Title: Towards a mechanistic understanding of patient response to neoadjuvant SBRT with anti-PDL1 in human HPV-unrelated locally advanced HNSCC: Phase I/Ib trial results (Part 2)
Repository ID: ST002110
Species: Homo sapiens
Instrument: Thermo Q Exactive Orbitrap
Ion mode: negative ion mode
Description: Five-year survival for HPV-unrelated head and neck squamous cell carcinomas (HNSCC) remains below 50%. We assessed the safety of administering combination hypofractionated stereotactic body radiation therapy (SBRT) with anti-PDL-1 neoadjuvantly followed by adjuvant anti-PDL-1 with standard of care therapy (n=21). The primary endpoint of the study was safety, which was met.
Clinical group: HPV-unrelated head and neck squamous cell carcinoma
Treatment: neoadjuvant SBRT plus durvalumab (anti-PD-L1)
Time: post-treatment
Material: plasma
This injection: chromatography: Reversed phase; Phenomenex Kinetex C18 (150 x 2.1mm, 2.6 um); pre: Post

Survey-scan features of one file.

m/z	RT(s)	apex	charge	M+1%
690.924	45	6.0e4	-	-
375.972	45	5.3e4	-	-
254.944	45	3.6e4	-	-
150.066	45	3.5e4	-	-
758.911	45	3.3e4	-	-
742.938	45	3.1e4	-	-
294.964	45	3.0e4	-	-
188.009	45	2.7e4	-	-
474.943	45	2.6e4	-	-
632.903	45	2.5e4	-	-
630.945	45	2.4e4	-	-
392.940	45	2.1e4	-	-
470.925	45	2.0e4	-	-
510.943	45	1.7e5	1	13
428.940	45	1.7e5	-	-
494.970	45	1.5e5	-	-
213.085	45	1.3e5	-	-
540.933	45	1.2e5	-	-
210.962	45	1.1e5	-	-
526.918	45	9.9e4	-	-
458.930	45	9.5e4	-	-
480.954	45	8.4e4	-	-
376.927	45	8.4e4	-	-
332.922	45	8.0e4	-	-
608.921	45	7.4e4	-	-
578.931	45	7.3e4	-	-
308.940	45	6.2e4	-	-
594.905	45	5.7e4	-	-
120.055	45	5.2e4	-	-
562.957	45	4.9e4	-	-
362.912	45	4.4e4	-	-
402.938	45	4.1e4	-	-
644.961	45	3.9e4	-	-
676.908	45	3.8e4	-	-
646.920	45	3.7e4	-	-
580.890	45	3.5e4	-	-
548.941	45	3.3e4	-	-
430.899	45	3.0e4	-	-
157.061	45	2.9e4	-	-
542.891	45	2.8e4	-	-
488.919	45	2.7e4	-	-
662.894	45	2.7e4	-	-
568.902	45	2.3e4	-	-
624.895	45	2.2e4	-	-
728.923	45	2.1e4	-	-
346.937	45	1.7e5	-	-
398.951	45	9.6e4	-	-
496.928	45	8.3e4	-	-
238.931	45	7.4e4	-	-
512.902	45	6.1e4	-	-
444.915	45	5.5e4	-	-
201.025	45	5.3e4	-	-
482.912	45	5.0e4	-	-
170.943	45	4.4e4	-	-
466.938	45	4.2e4	-	-
564.915	45	4.1e4	-	-
294.924	45	3.5e4	-	-
336.909	45	3.3e4	-	-
498.886	45	2.8e4	-	-
400.909	45	2.5e4	-	-
406.917	45	2.3e4	-	-
322.931	45	2.2e4	-	-
316.948	46	1.6e5	-	-
331.000	46	1.3e5	-	-
264.934	46	1.1e5	-	-
346.974	46	8.1e4	-	-
414.925	46	8.0e4	-	-
414.961	46	6.5e4	-	-
398.987	46	6.2e4	-	-
196.946	46	6.1e4	-	-
428.976	46	4.7e4	-	-
360.990	46	4.5e4	-	-
413.003	46	4.5e4	-	-
278.987	46	4.1e4	-	-
384.935	46	4.1e4	-	-
396.972	46	4.0e4	-	-
306.919	46	3.5e4	-	-
562.935	46	3.2e4	-	-
616.907	46	3.1e4	-	-
241.091	46	3.0e4	-	-
430.935	46	3.0e4	-	-
268.921	46	3.0e4	-	-
532.946	46	3.0e4	-	-
268.942	46	2.8e4	-	-
564.894	46	2.7e4	-	-
240.928	46	2.7e4	-	-
602.892	46	2.3e4	-	-
192.926	46	2.1e4	-	-
348.896	46	2.0e4	-	-
308.915	46	1.9e4	-	-
498.923	46	1.7e4	-	-
316.984	46	1.5e5	-	-
248.997	46	1.3e5	-	-
400.946	46	5.8e4	-	-
384.972	46	5.4e4	-	-
264.971	46	5.1e4	-	-
382.956	46	4.7e4	-	-
370.956	46	4.3e4	-	-
480.933	46	4.1e4	-	-
548.920	46	3.9e4	-	-
